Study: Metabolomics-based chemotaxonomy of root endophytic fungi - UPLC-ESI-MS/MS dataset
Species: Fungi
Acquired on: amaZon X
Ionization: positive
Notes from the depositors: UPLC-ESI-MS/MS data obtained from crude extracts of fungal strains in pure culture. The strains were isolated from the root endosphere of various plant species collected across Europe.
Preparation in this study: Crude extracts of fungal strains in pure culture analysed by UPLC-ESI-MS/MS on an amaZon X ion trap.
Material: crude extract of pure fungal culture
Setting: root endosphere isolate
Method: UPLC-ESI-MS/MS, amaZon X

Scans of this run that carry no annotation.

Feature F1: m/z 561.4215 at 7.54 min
data <- data.frame(mz_values = c(214.991, 235.074, 247.014, 248.052, 293.135, 357.041, 372.191, 399.197, 409.078, 461.127, 484.098, 496.080, 499.078, 511.123, 513.211, 514.056, 515.270, 517.210, 518.258, 521.260, 524.100, 529.198, 533.860, 542.163, 543.146, 543.970, 544.183, 545.154),
  intensity_values = c(803, 307, 10000, 1381, 507, 781, 452, 553, 330, 320, 925, 370, 427, 413, 388, 1027, 388, 2542, 572, 352, 629, 398, 312, 2217, 875, 493, 396, 699))

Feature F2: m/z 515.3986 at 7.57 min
data <- data.frame(mz_values = c(182.997, 201.001, 201.968, 293.121, 294.163, 295.125, 311.171, 337.074, 355.114, 356.104, 383.037, 430.218, 441.139, 442.106, 443.241, 453.116, 455.119, 456.156, 467.935, 469.152, 471.199, 472.246, 480.119, 481.102, 496.173, 497.127, 498.183, 499.162),
  intensity_values = c(572, 10000, 990, 8540, 1345, 822, 1998, 717, 6646, 1703, 1299, 533, 1144, 559, 561, 1418, 573, 975, 622, 940, 4587, 879, 560, 716, 2478, 7793, 5933, 1969))

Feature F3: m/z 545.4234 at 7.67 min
data <- data.frame(mz_values = c(199.019, 200.010, 213.021, 231.014, 231.960, 293.158, 294.153, 311.152, 337.170, 345.949, 355.125, 356.177, 414.056, 445.991, 469.159, 470.211, 492.093, 501.153, 510.112, 510.277, 511.177, 513.124, 514.165, 515.230, 526.169, 527.241, 528.104, 529.199),
  intensity_values = c(2563, 356, 720, 2822, 515, 5059, 1465, 659, 532, 378, 2458, 707, 389, 331, 1605, 445, 342, 1744, 508, 349, 491, 10000, 3157, 781, 619, 1710, 1740, 328))

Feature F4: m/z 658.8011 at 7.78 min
data <- data.frame(mz_values = c(348.107, 387.215, 394.146, 412.190, 415.220, 415.963, 430.162, 447.195, 500.244, 501.445, 518.296, 519.198, 528.299, 532.116, 544.127, 562.067, 580.130, 581.164, 598.230, 613.344, 614.239, 622.130, 623.176, 631.315, 632.303, 640.161, 641.143, 642.126),
  intensity_values = c(139, 134, 204, 550, 135, 156, 116, 135, 215, 163, 587, 215, 123, 121, 129, 220, 1049, 418, 243, 740, 183, 426, 357, 1494, 470, 10000, 4146, 690))

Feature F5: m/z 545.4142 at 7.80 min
data <- data.frame(mz_values = c(231.009, 260.148, 293.160, 320.100, 355.084, 385.127, 397.011, 445.977, 459.141, 483.018, 483.371, 485.024, 485.248, 486.105, 499.112, 500.000, 501.003, 507.397, 509.178, 510.217, 511.089, 513.239, 514.103, 526.167, 527.213, 528.171, 528.512, 529.129),
  intensity_values = c(4639, 1305, 4990, 2074, 1962, 1375, 1555, 1886, 2096, 2098, 1654, 1667, 2576, 2155, 3091, 2023, 1493, 1508, 1605, 1633, 1400, 4155, 1925, 7197, 10000, 5757, 1431, 3364))

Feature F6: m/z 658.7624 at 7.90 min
data <- data.frame(mz_values = c(266.041, 394.164, 405.240, 412.159, 413.149, 415.096, 428.190, 429.157, 430.123, 450.071, 451.087, 500.289, 518.274, 519.289, 528.182, 528.391, 580.229, 613.263, 614.318, 622.098, 623.202, 631.325, 632.348, 639.393, 640.157, 641.234, 642.167, 642.391),
  intensity_values = c(626, 1202, 728, 5630, 1212, 493, 3140, 887, 1592, 2185, 734, 1238, 3254, 922, 558, 608, 557, 2710, 800, 2018, 583, 7354, 1448, 518, 10000, 7471, 1526, 706))

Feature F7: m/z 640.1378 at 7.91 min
data <- data.frame(mz_values = c(212.998, 238.013, 246.029, 264.012, 281.988, 344.096, 372.030, 390.018, 394.175, 410.134, 411.129, 412.138, 414.115, 428.169, 429.153, 432.047, 433.018, 450.064, 451.058, 471.046, 512.087, 512.242, 604.142, 620.289, 621.256, 622.147, 623.125, 624.260),
  intensity_values = c(356, 820, 416, 941, 915, 402, 493, 757, 446, 1989, 496, 835, 470, 10000, 2310, 1658, 359, 7031, 1594, 356, 1448, 373, 939, 6240, 2098, 9883, 2808, 444))

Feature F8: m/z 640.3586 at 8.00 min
data <- data.frame(mz_values = c(304.036, 382.201, 394.142, 398.052, 398.998, 410.191, 412.148, 414.146, 428.160, 429.114, 432.051, 450.074, 455.970, 492.075, 494.069, 512.174, 544.167, 562.155, 586.091, 587.177, 604.155, 605.133, 606.193, 620.209, 621.233, 622.142, 623.110, 624.109),
  intensity_values = c(189, 165, 240, 738, 203, 166, 385, 194, 815, 183, 290, 390, 146, 144, 146, 225, 194, 155, 528, 328, 6450, 2698, 488, 187, 274, 10000, 2314, 939))

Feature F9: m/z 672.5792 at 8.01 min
data <- data.frame(mz_values = c(247.954, 394.125, 410.099, 412.173, 413.181, 430.178, 600.070, 608.184, 618.154, 619.210, 620.245, 622.144, 636.195, 637.142, 638.180, 640.198, 640.952, 653.536, 654.188, 655.154, 656.223),
  intensity_values = c(122, 211, 133, 758, 164, 132, 172, 145, 1450, 818, 103, 390, 3708, 1313, 231, 537, 156, 126, 10000, 3567, 736))

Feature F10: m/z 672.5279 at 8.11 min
data <- data.frame(mz_values = c(265.989, 394.121, 412.116, 413.211, 428.205, 429.213, 601.229, 618.179, 619.098, 620.193, 622.196, 635.210, 636.164, 637.151, 638.176, 640.119, 641.029, 645.331, 653.275, 654.179, 654.749, 655.138, 656.187),
  intensity_values = c(226, 187, 823, 172, 146, 157, 115, 788, 397, 110, 308, 161, 2861, 1257, 202, 164, 102, 235, 305, 10000, 151, 4207, 659))

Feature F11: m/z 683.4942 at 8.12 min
data <- data.frame(mz_values = c(351.032, 352.039, 355.192, 369.021, 370.024, 370.995, 511.209, 525.900, 530.929, 532.147, 537.085, 551.647, 609.104, 610.960, 619.417, 620.238, 635.364, 639.287, 640.210, 644.899, 648.145, 664.126, 664.811, 665.078, 665.415, 666.037, 666.302, 667.085),
  intensity_values = c(1682, 361, 123, 10000, 1469, 327, 110, 103, 102, 137, 117, 111, 147, 149, 129, 151, 102, 325, 246, 175, 124, 620, 205, 110, 105, 229, 324, 155))

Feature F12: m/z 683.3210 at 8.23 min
data <- data.frame(mz_values = c(351.049, 369.052, 370.082, 372.111, 385.115, 412.156, 509.080, 514.241, 526.131, 600.709, 617.523, 620.915, 622.142, 628.164, 639.176, 645.240, 646.182, 647.301, 647.998, 648.234, 652.358, 663.304, 664.069, 664.301, 664.735, 665.161, 666.023, 666.240),
  intensity_values = c(4001, 10000, 1892, 568, 429, 421, 347, 388, 343, 362, 398, 504, 488, 751, 452, 834, 4111, 2795, 511, 558, 432, 1594, 2927, 936, 477, 1858, 1019, 1199))
